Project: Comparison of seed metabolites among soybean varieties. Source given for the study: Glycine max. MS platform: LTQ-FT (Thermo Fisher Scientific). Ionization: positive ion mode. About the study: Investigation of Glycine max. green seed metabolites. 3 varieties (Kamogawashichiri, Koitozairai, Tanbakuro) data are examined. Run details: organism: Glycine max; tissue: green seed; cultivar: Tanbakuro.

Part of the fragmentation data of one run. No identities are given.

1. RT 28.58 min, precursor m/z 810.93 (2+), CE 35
Dominant [25-100%] at m/z 680.05, 736.67.
Intermediate [5-25%] at m/z 666.08, 681.05, 722.65, 737.62, 787.86, 788.59, 793.71, 1065.56, 1164.58, 1165.55, 1221.67, 1222.60.

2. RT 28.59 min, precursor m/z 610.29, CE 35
Dominant [25-100%] at m/z 397.26, 448.30.
Intermediate [5-25%] at m/z 195.14, 236.21, 365.17, 368.23, 398.30, 436.18, 449.26, 577.28, 578.34.
Minor [0-5%] at m/z 366.31, 395.42, 592.42.

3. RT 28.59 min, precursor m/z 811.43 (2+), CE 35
Dominant [25-100%] at m/z 680.10, 736.66.
Intermediate [5-25%] at m/z 666.05, 681.10, 722.67, 737.47, 738.15, 788.07, 793.65, 1065.61, 1164.58, 1165.52, 1221.60, 1222.72.

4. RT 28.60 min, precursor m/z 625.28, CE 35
Dominant [25-100%] at m/z 413.28, 607.27, 608.39.
Intermediate [5-25%] at m/z 381.26, 395.33, 411.40, 414.34, 593.22.
Minor [0-5%] at m/z 195.26, 306.11, 396.17, 448.40, 450.40, 594.42.

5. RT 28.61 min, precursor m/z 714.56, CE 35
Dominant [25-100%] at m/z 696.36.
Intermediate [5-25%] at m/z 534.32, 573.53.
Minor [0-5%] at m/z 500.85, 516.58, 552.07, 574.65, 602.98, 615.19, 697.44, 698.26.

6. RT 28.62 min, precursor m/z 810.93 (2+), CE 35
Dominant [25-100%] at m/z 680.15, 736.65.
Intermediate [5-25%] at m/z 666.16, 681.13, 722.60, 737.59, 788.09, 789.00, 1065.54, 1164.55, 1165.60, 1166.65, 1221.69, 1222.64.

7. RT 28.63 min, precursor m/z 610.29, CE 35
Dominant [25-100%] at m/z 397.24, 398.25, 448.33, 577.35.
Intermediate [5-25%] at m/z 195.07, 236.20, 365.26, 366.30, 368.31, 436.32, 437.37, 449.30, 578.36.
Minor [0-5%] at m/z 450.29.

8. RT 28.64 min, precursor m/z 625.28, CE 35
Dominant [25-100%] at m/z 413.28, 607.38, 608.43.
Intermediate [5-25%] at m/z 381.33, 395.31, 396.38, 412.56, 414.30, 593.33.
Minor [0-5%] at m/z 195.06, 382.23, 411.28, 594.54, 609.44.

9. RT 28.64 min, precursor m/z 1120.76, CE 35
Dominant [25-100%] at m/z 665.35, 666.35, 1044.59, 1102.73.
Intermediate [5-25%] at m/z 440.96, 647.68, 892.62, 893.53, 935.70, 1045.56, 1084.42, 1101.19, 1102.06, 1103.55.

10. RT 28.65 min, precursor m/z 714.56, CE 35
Dominant [25-100%] at m/z 696.42.
Intermediate [5-25%] at m/z 534.34, 573.42, 697.44.
Minor [0-5%] at m/z 262.56, 552.05, 574.57, 638.46, 642.24, 677.88.

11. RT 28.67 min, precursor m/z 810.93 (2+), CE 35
Dominant [25-100%] at m/z 679.92, 680.63, 736.67.
Intermediate [5-25%] at m/z 665.90, 666.62, 722.38, 723.05, 737.60, 788.16, 793.17, 1065.54, 1164.70, 1165.67, 1221.61.

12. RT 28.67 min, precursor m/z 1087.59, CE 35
Dominant [25-100%] at m/z 421.67, 423.50, 581.43, 599.21, 939.05, 941.03.
Intermediate [5-25%] at m/z 405.44, 439.22, 441.53, 549.22, 569.16, 647.25, 665.32, 938.20.

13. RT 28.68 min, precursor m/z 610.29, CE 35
Dominant [25-100%] at m/z 397.23, 448.28.
Intermediate [5-25%] at m/z 195.11, 236.24, 365.24, 366.27, 368.39, 398.27, 436.23, 449.31, 577.31, 578.27.
Minor [0-5%] at m/z 395.33, 592.39.

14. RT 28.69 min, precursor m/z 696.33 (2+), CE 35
Dominant [25-100%] at m/z 516.54, 540.77, 554.34, 596.60, 597.32, 599.54, 641.84, 659.23, 660.30.
Intermediate [5-25%] at m/z 262.28, 399.52, 561.07, 674.54, 1060.94.

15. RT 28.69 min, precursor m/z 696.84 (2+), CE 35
Dominant [25-100%] at m/z 229.24, 262.35, 516.42, 597.66, 674.19, 855.09.
Intermediate [5-25%] at m/z 243.21, 280.60, 517.62, 581.51, 599.61, 681.33, 756.41, 938.49.

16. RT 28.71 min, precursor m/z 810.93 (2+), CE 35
Dominant [25-100%] at m/z 666.13, 680.14, 736.38, 737.13, 1164.60.
Intermediate [5-25%] at m/z 681.09, 722.64, 787.81, 788.56, 793.74, 1065.49, 1165.63, 1221.59, 1222.61.

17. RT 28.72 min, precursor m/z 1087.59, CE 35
Dominant [25-100%] at m/z 405.39, 423.46, 581.35, 599.19, 941.10.
Intermediate [5-25%] at m/z 511.32, 617.05, 665.40, 669.32, 741.72, 759.14, 760.46, 779.17, 939.13.

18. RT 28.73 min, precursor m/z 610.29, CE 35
Dominant [25-100%] at m/z 397.29, 448.26.
Intermediate [5-25%] at m/z 195.17, 236.19, 365.25, 368.26, 395.42, 396.56, 398.26, 436.23, 449.31, 577.33, 578.33.
Minor [0-5%] at m/z 366.22.

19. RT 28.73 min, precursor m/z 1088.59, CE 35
Dominant [25-100%] at m/z 405.39, 423.44, 581.34, 582.44, 599.47, 941.11, 942.21.
Intermediate [5-25%] at m/z 422.78, 424.56, 441.03, 598.82, 669.24, 779.16, 940.31.

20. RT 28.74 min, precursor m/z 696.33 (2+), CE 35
Dominant [25-100%] at m/z 427.23, 516.50, 596.46, 620.71.
Intermediate [5-25%] at m/z 297.11, 407.43, 433.66, 459.38, 518.58, 585.05, 597.48, 662.61, 940.74, 1066.30.

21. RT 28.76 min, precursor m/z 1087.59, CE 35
Dominant [25-100%] at m/z 405.46, 423.35, 581.39, 599.11, 941.08.
Intermediate [5-25%] at m/z 441.21, 511.27, 587.20, 599.72, 669.41, 760.76, 779.03, 925.06, 939.19.

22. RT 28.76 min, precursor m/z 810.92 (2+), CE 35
Dominant [25-100%] at m/z 679.84, 680.60, 736.65.
Intermediate [5-25%] at m/z 665.80, 666.42, 722.67, 737.57, 788.19, 789.09, 793.14, 1065.55, 1164.66, 1165.67, 1221.66.

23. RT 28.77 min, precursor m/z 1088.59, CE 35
Dominant [25-100%] at m/z 405.40, 423.28, 581.42, 582.43, 599.28, 941.12.
Intermediate [5-25%] at m/z 424.44, 441.32, 511.29, 580.78, 669.44, 749.06, 760.79, 942.14.

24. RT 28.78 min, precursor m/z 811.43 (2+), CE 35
Dominant [25-100%] at m/z 680.08, 736.61, 737.59.
Intermediate [5-25%] at m/z 666.09, 681.06, 722.65, 723.55, 788.12, 793.61, 1065.55, 1164.70, 1165.68, 1221.71, 1222.70.

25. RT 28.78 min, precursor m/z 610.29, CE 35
Dominant [25-100%] at m/z 397.22, 398.25, 448.28.
Intermediate [5-25%] at m/z 195.10, 236.25, 365.15, 368.33, 396.54, 436.12, 449.28, 577.35, 578.36.
Minor [0-5%] at m/z 366.34, 395.43.

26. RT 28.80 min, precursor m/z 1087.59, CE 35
Dominant [25-100%] at m/z 423.38, 581.35, 599.20, 941.19.
Intermediate [5-25%] at m/z 405.41, 440.71, 511.42, 587.26, 669.28, 760.73, 778.81.
Minor [0-5%] at m/z 551.40, 687.33, 940.47.

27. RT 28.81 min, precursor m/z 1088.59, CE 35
Dominant [25-100%] at m/z 423.37, 581.29, 599.19, 941.09, 942.05.
Intermediate [5-25%] at m/z 365.30, 405.48, 424.43, 441.24, 582.43, 587.01, 617.04, 669.29, 760.85.

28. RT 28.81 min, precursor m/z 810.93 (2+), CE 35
Dominant [25-100%] at m/z 666.16, 680.11, 722.84, 736.38, 737.10.
Intermediate [5-25%] at m/z 681.16, 738.10, 788.20, 793.24, 1065.58, 1164.57, 1165.52, 1221.61, 1222.64.

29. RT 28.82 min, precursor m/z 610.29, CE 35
Dominant [25-100%] at m/z 397.31, 398.29, 448.28.
Intermediate [5-25%] at m/z 195.11, 236.13, 365.38, 366.36, 368.28, 395.19, 396.40, 436.25, 449.31, 577.28, 578.44.

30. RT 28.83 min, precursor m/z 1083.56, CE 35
Dominant [25-100%] at m/z 455.20, 581.20, 599.17, 613.37, 739.11, 756.72, 937.10.
Intermediate [5-25%] at m/z 419.39, 437.50, 473.58, 553.39, 744.83, 774.98, 810.71.

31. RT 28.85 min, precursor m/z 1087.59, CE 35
Dominant [25-100%] at m/z 423.37, 581.38, 599.00, 941.13.
Intermediate [5-25%] at m/z 405.48, 421.40, 441.10, 493.40, 511.34, 599.72, 669.24, 779.41, 938.78, 939.94.

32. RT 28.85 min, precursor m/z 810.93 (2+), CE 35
Dominant [25-100%] at m/z 666.14, 680.04, 722.71, 736.35, 737.11, 788.15, 1164.64.
Intermediate [5-25%] at m/z 681.07, 723.65, 727.74, 1065.53, 1165.58, 1221.79, 1222.73.

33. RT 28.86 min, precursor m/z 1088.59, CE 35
Dominant [25-100%] at m/z 405.37, 423.45, 581.34, 599.18, 940.96.
Intermediate [5-25%] at m/z 424.53, 441.35, 511.05, 582.42, 669.24, 760.74, 763.07, 779.01, 942.26.

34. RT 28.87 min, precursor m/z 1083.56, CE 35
Dominant [25-100%] at m/z 437.36, 455.33, 581.18, 613.37, 756.84, 937.02.
Intermediate [5-25%] at m/z 419.52, 595.36, 599.14, 649.33, 739.39, 744.86, 774.89, 810.32.

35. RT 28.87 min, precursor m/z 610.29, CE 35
Dominant [25-100%] at m/z 397.27, 448.31.
Intermediate [5-25%] at m/z 195.14, 236.30, 365.14, 368.31, 396.49, 398.29, 436.34, 449.27, 577.36, 578.33.
Minor [0-5%] at m/z 366.27, 450.35.

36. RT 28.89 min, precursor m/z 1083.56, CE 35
Dominant [25-100%] at m/z 437.41, 455.34, 581.04, 613.26, 937.24.
Intermediate [5-25%] at m/z 397.12, 581.64, 595.41, 599.18, 738.90, 744.98, 756.46, 774.83, 936.60.

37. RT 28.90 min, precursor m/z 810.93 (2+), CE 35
Dominant [25-100%] at m/z 680.13, 736.34, 737.06, 1164.60.
Intermediate [5-25%] at m/z 666.19, 681.11, 722.73, 788.08, 994.45, 1065.41, 1066.48, 1165.64, 1221.69, 1222.65.

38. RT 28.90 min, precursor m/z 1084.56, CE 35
Dominant [25-100%] at m/z 455.29, 581.08, 613.27, 937.10, 938.21.
Intermediate [5-25%] at m/z 437.40, 473.31, 582.20, 599.30, 614.38, 738.92, 745.22, 756.92, 775.16.

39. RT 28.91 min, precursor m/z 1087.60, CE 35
Dominant [25-100%] at m/z 423.41, 581.46, 939.22, 941.23.
Intermediate [5-25%] at m/z 437.16, 458.56, 587.22, 599.19, 651.13, 665.34, 743.15, 938.12, 940.19, 969.87.

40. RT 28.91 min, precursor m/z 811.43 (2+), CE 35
Dominant [25-100%] at m/z 680.16, 736.63.
Intermediate [5-25%] at m/z 666.15, 681.07, 722.55, 723.22, 737.62, 788.15, 793.66, 1065.54, 1164.66, 1165.60, 1221.63, 1222.63.

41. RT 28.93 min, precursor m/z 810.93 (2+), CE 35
Dominant [25-100%] at m/z 679.83, 680.56, 736.37, 737.08, 1164.64.
Intermediate [5-25%] at m/z 665.89, 666.60, 722.41, 723.19, 788.14, 1065.53, 1165.61, 1221.62, 1222.70.

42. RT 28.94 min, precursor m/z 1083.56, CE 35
Dominant [25-100%] at m/z 437.33, 455.36, 581.03, 613.39, 937.04.
Intermediate [5-25%] at m/z 473.19, 595.18, 599.24, 738.95, 744.96, 757.02, 774.74.
Minor [0-5%] at m/z 756.17, 881.92.

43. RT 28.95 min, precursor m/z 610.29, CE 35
Dominant [25-100%] at m/z 397.31, 448.23.
Intermediate [5-25%] at m/z 195.12, 236.18, 365.30, 366.35, 368.15, 395.23, 396.42, 398.30, 436.38, 449.27, 577.29, 578.35.

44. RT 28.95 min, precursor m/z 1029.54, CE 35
Dominant [25-100%] at m/z 423.38, 580.94, 581.61, 883.14.
Intermediate [5-25%] at m/z 405.43, 407.31, 509.20, 526.48, 527.50, 533.77, 690.98, 702.55, 703.16, 882.46.

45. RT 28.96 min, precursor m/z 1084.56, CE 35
Dominant [25-100%] at m/z 455.41, 581.02, 613.24, 739.15, 937.09, 938.18.
Intermediate [5-25%] at m/z 437.36, 595.47, 614.37, 649.49, 744.92, 756.87, 757.48, 774.67.

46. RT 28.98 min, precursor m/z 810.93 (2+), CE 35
Dominant [25-100%] at m/z 680.07, 736.68, 737.55.
Intermediate [5-25%] at m/z 665.85, 666.60, 681.14, 722.34, 723.08, 788.14, 793.23, 1065.57, 1164.59, 1165.59, 1221.57.

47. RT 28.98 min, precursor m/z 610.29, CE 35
Dominant [25-100%] at m/z 397.31, 398.36, 448.26, 577.29.
Intermediate [5-25%] at m/z 195.08, 236.23, 365.27, 366.22, 368.22, 396.60, 436.13, 449.28, 578.33.
Minor [0-5%] at m/z 399.34.

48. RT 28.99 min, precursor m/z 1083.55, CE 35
Dominant [25-100%] at m/z 613.41, 739.16, 937.21.
Intermediate [5-25%] at m/z 419.12, 437.39, 455.28, 581.02, 595.45, 599.19, 709.27, 866.90, 1012.69, 1053.85, 1054.87.

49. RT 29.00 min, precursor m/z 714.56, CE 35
Dominant [25-100%] at m/z 696.38.
Intermediate [5-25%] at m/z 534.49, 573.47, 574.53.
Minor [0-5%] at m/z 516.53, 552.07, 601.57, 635.51, 697.52.

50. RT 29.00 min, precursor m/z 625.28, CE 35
Dominant [25-100%] at m/z 413.31, 607.30, 608.28.
Intermediate [5-25%] at m/z 381.24, 395.36, 396.32, 411.32, 414.43, 593.22.
Minor [0-5%] at m/z 195.07, 364.35, 382.26, 448.33, 609.36.

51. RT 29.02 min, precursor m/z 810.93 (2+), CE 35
Dominant [25-100%] at m/z 679.82, 680.56, 736.64.
Intermediate [5-25%] at m/z 666.05, 722.74, 727.77, 737.60, 788.15, 793.19, 1065.51, 1164.58, 1165.61, 1221.66, 1222.66.

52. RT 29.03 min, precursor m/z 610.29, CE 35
Dominant [25-100%] at m/z 397.24, 448.31.
Intermediate [5-25%] at m/z 195.11, 236.20, 365.24, 368.29, 398.30, 436.21, 449.30, 577.30, 578.44.
Minor [0-5%] at m/z 366.33, 399.29, 450.38.

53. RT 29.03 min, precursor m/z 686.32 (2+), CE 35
Dominant [25-100%] at m/z 563.21, 573.57, 574.51, 613.04, 869.24, 887.08, 937.12, 1063.21.
Intermediate [5-25%] at m/z 426.13, 523.02, 581.26, 888.29, 938.23, 1083.00.

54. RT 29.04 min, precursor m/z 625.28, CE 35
Dominant [25-100%] at m/z 413.22, 607.31, 608.33.
Intermediate [5-25%] at m/z 381.28, 395.37, 396.38, 411.22, 414.37, 593.30, 594.32.
Minor [0-5%] at m/z 195.21, 321.58, 448.38, 450.28.

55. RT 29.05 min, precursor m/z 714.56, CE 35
Dominant [25-100%] at m/z 696.33.
Intermediate [5-25%] at m/z 534.37, 573.50.
Minor [0-5%] at m/z 516.48, 533.74, 574.46, 598.42, 601.64, 697.09, 697.71.

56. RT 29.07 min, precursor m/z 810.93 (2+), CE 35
Dominant [25-100%] at m/z 680.12, 722.66, 736.40, 737.07, 788.14, 1164.57.
Intermediate [5-25%] at m/z 665.92, 666.62, 681.12, 793.25, 1065.51, 1165.54, 1221.65, 1222.72.

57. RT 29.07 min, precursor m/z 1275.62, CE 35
Dominant [25-100%] at m/z 439.66, 457.55, 620.60, 813.22, 901.53, 902.31, 1094.74, 1124.92, 1184.82, 1193.76.
Intermediate [5-25%] at m/z 421.72, 483.62, 633.03, 1113.04.

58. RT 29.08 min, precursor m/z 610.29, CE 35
Dominant [25-100%] at m/z 397.19, 448.27.
Intermediate [5-25%] at m/z 195.12, 236.20, 365.29, 368.21, 398.26, 436.22, 449.29, 577.33, 578.33.
Minor [0-5%] at m/z 366.35, 399.42, 592.35.

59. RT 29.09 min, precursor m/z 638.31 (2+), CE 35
Dominant [25-100%] at m/z 363.35, 556.33, 607.56.
Intermediate [5-25%] at m/z 184.40, 277.00, 389.38, 398.31, 427.46, 436.44, 608.46, 619.36, 814.05, 826.35, 933.69.

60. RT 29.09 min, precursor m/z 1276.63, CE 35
Dominant [25-100%] at m/z 421.46, 439.38, 457.21, 615.36, 633.21, 813.37, 1185.24, 1194.15, 1195.03.
Intermediate [5-25%] at m/z 579.44, 616.31, 812.75, 944.86, 1094.85.

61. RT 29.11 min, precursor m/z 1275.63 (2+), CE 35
Dominant [25-100%] at m/z 421.22, 439.26, 457.42, 597.33, 615.33, 1193.73.
Intermediate [5-25%] at m/z 813.47, 1031.34, 1142.18, 1143.47, 1184.78, 1194.43, 1602.64, 1737.10.

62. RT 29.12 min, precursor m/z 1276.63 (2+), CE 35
Dominant [25-100%] at m/z 439.40, 457.23, 597.38, 615.26, 813.09, 1094.93, 1185.16, 1193.55, 1194.27.
Intermediate [5-25%] at m/z 421.46, 632.51, 633.13, 936.98, 1184.37.

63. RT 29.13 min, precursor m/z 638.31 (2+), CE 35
Dominant [25-100%] at m/z 395.31, 607.22, 813.82.
Intermediate [5-25%] at m/z 321.25, 396.19, 402.34, 493.72, 508.86, 521.56, 591.24, 594.50, 602.73, 608.35, 866.90.

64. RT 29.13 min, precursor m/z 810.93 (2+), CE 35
Dominant [25-100%] at m/z 680.11, 736.60.
Intermediate [5-25%] at m/z 665.81, 666.65, 681.05, 722.66, 737.58, 788.10, 793.09, 1065.56, 1164.54, 1165.53, 1221.60, 1222.64.

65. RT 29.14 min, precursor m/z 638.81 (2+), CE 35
Dominant [25-100%] at m/z 607.28, 608.27, 619.39.
Intermediate [5-25%] at m/z 326.49, 395.61, 409.50, 427.38, 458.79, 464.63, 527.33, 556.21, 581.12, 766.60, 812.97.

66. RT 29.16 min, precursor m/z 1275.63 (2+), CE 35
Dominant [25-100%] at m/z 421.48, 439.56, 457.36, 615.40, 747.23, 1210.75.
Intermediate [5-25%] at m/z 403.09, 553.75, 579.44, 616.47, 729.16, 937.33, 1184.81, 1194.47.

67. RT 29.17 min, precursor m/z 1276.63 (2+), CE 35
Dominant [25-100%] at m/z 421.49, 439.35, 457.32, 597.40, 615.22, 632.93, 813.14, 1193.64, 1194.59, 1736.81.
Intermediate [5-25%] at m/z 936.91, 937.77, 1185.07, 1735.94.

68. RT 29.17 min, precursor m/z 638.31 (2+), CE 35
Dominant [25-100%] at m/z 301.41, 395.37, 423.35, 476.40, 538.49, 555.00, 606.91, 607.54, 608.63.
Intermediate [5-25%] at m/z 263.14, 539.15, 618.02, 619.24, 857.44.

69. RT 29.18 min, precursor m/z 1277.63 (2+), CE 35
Dominant [25-100%] at m/z 439.31, 457.36, 597.37, 615.32, 616.41, 633.03, 813.05, 814.19, 1185.53, 1193.81, 1194.57.
Intermediate [5-25%] at m/z 421.46, 936.77, 937.89.

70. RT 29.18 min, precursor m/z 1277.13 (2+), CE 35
Dominant [25-100%] at m/z 421.40, 439.41, 457.46, 597.26, 615.28, 632.90, 813.09, 1185.12, 1194.10, 1194.81.
Intermediate [5-25%] at m/z 579.36, 616.24, 937.31, 945.21.

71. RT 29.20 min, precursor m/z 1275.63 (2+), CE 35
Dominant [25-100%] at m/z 421.43, 439.30, 457.24, 579.23, 597.39, 615.37, 936.78, 1094.59, 1184.46, 1192.53, 1194.66.
Intermediate [5-25%] at m/z 658.06, 729.38, 813.04.

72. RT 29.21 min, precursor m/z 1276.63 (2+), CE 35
Dominant [25-100%] at m/z 421.47, 439.44, 457.29, 597.49, 615.40, 633.00, 813.02, 937.03, 1184.96, 1194.25.
Intermediate [5-25%] at m/z 616.36, 651.18, 1095.00, 1193.47.

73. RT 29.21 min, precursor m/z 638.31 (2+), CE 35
Dominant [25-100%] at m/z 345.49, 375.57, 383.20, 395.25, 425.34, 426.34, 427.28, 493.58, 600.38, 605.34, 607.40, 621.10.
Intermediate [5-25%] at m/z 409.11, 932.90.

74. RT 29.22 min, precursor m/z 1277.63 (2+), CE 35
Dominant [25-100%] at m/z 421.37, 439.43, 457.38, 579.51, 597.52, 615.42, 616.28, 632.99, 813.09, 814.04, 1185.23, 1193.97, 1194.82.
Intermediate [5-25%] at m/z 1094.82.

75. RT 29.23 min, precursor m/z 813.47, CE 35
Dominant [25-100%] at m/z 421.42, 439.33, 457.26, 597.33, 615.28, 737.44.
Intermediate [5-25%] at m/z 579.41, 616.40, 633.20, 666.77, 680.68, 736.82, 738.13, 788.97.

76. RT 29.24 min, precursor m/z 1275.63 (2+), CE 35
Dominant [25-100%] at m/z 421.53, 439.49, 457.31, 597.32, 615.46, 1158.92, 1184.43, 1185.20, 1193.87.
Intermediate [5-25%] at m/z 461.00, 569.42, 883.71, 1095.24, 1736.69.

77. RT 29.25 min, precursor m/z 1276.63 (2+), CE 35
Dominant [25-100%] at m/z 421.44, 439.42, 457.32, 597.42, 615.32, 813.22, 936.96, 1185.29, 1194.26.
Intermediate [5-25%] at m/z 422.46, 632.64, 945.29, 1094.67, 1193.31.

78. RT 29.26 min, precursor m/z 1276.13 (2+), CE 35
Dominant [25-100%] at m/z 421.40, 439.57, 457.40, 597.40, 615.25, 813.04, 1184.90, 1185.59, 1194.05.
Intermediate [5-25%] at m/z 579.34, 632.87, 936.98, 1183.94, 1736.19.

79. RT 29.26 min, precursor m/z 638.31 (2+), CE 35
Dominant [25-100%] at m/z 607.32.
Intermediate [5-25%] at m/z 275.65, 356.45, 427.46, 429.66, 486.57, 503.84, 539.47, 580.18, 595.29, 596.07, 608.17, 621.25, 813.41.

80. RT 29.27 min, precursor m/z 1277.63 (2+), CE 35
Dominant [25-100%] at m/z 421.34, 439.34, 457.32, 597.36, 615.37, 616.44, 633.20, 813.12, 814.13, 1185.92, 1193.96, 1194.71.
Intermediate [5-25%] at m/z 634.18, 937.08.

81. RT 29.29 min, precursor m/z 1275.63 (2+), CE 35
Dominant [25-100%] at m/z 439.43, 597.41, 615.33, 1184.66, 1193.59, 1194.33, 1239.49.
Intermediate [5-25%] at m/z 421.34, 553.39, 633.18, 936.98, 1101.01, 1105.95, 1604.78.

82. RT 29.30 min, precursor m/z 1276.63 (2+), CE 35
Dominant [25-100%] at m/z 421.46, 439.36, 457.34, 579.36, 597.48, 615.30, 633.12, 813.07, 1193.93, 1194.71.
Intermediate [5-25%] at m/z 616.30, 937.16, 1094.75, 1736.84.

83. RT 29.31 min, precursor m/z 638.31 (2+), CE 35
Dominant [25-100%] at m/z 427.26, 607.60.
Intermediate [5-25%] at m/z 395.10, 413.28, 415.52, 474.45, 503.16, 509.94, 525.60, 587.02, 618.17, 691.05, 918.64, 945.27.

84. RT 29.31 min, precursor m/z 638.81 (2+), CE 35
Dominant [25-100%] at m/z 607.38, 608.37.
Intermediate [5-25%] at m/z 195.89, 395.57, 427.41, 448.39, 454.17, 465.45, 470.71, 527.76, 556.28, 579.13, 618.40, 814.48.

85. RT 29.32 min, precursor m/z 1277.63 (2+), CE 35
Dominant [25-100%] at m/z 439.33, 597.26, 615.43, 616.30, 813.30, 814.33, 937.04, 1194.05, 1195.12.
Intermediate [5-25%] at m/z 421.26, 457.30, 580.63, 632.86, 634.43.

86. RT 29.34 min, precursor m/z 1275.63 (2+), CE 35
Dominant [25-100%] at m/z 421.09, 439.53, 457.40, 615.37, 632.96, 813.09, 1124.45, 1193.57, 1194.48, 1604.39.
Intermediate [5-25%] at m/z 527.86, 919.41, 1094.99, 1184.92.

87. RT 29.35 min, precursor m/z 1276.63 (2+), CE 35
Dominant [25-100%] at m/z 421.35, 457.25, 615.43, 813.06, 1194.11, 1195.18.
Intermediate [5-25%] at m/z 439.45, 597.58, 632.99, 650.66, 919.15, 1094.60, 1216.57, 1735.91.

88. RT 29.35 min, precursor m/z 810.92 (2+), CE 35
Dominant [25-100%] at m/z 680.15, 736.37, 737.09.
Intermediate [5-25%] at m/z 666.18, 681.17, 722.58, 788.23, 793.70, 994.61, 1065.59, 1164.62, 1165.62, 1221.55, 1222.60.

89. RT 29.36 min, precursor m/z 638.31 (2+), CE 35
Dominant [25-100%] at m/z 607.31.
Intermediate [5-25%] at m/z 210.44, 222.45, 349.40, 393.35, 423.15, 527.31, 529.38, 576.10, 605.34, 619.42.
Minor [0-5%] at m/z 259.29, 383.39, 437.10.

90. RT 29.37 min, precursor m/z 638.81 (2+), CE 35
Dominant [25-100%] at m/z 607.33.
Intermediate [5-25%] at m/z 233.20, 330.89, 407.37, 426.44, 427.56, 446.97, 448.04, 486.69, 564.88, 605.20, 612.74, 621.30, 679.61.

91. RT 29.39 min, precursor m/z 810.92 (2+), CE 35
Dominant [25-100%] at m/z 679.82, 680.56, 736.63.
Intermediate [5-25%] at m/z 665.87, 666.55, 722.41, 723.23, 737.48, 788.14, 793.24, 1065.47, 1164.65, 1165.66, 1221.59.
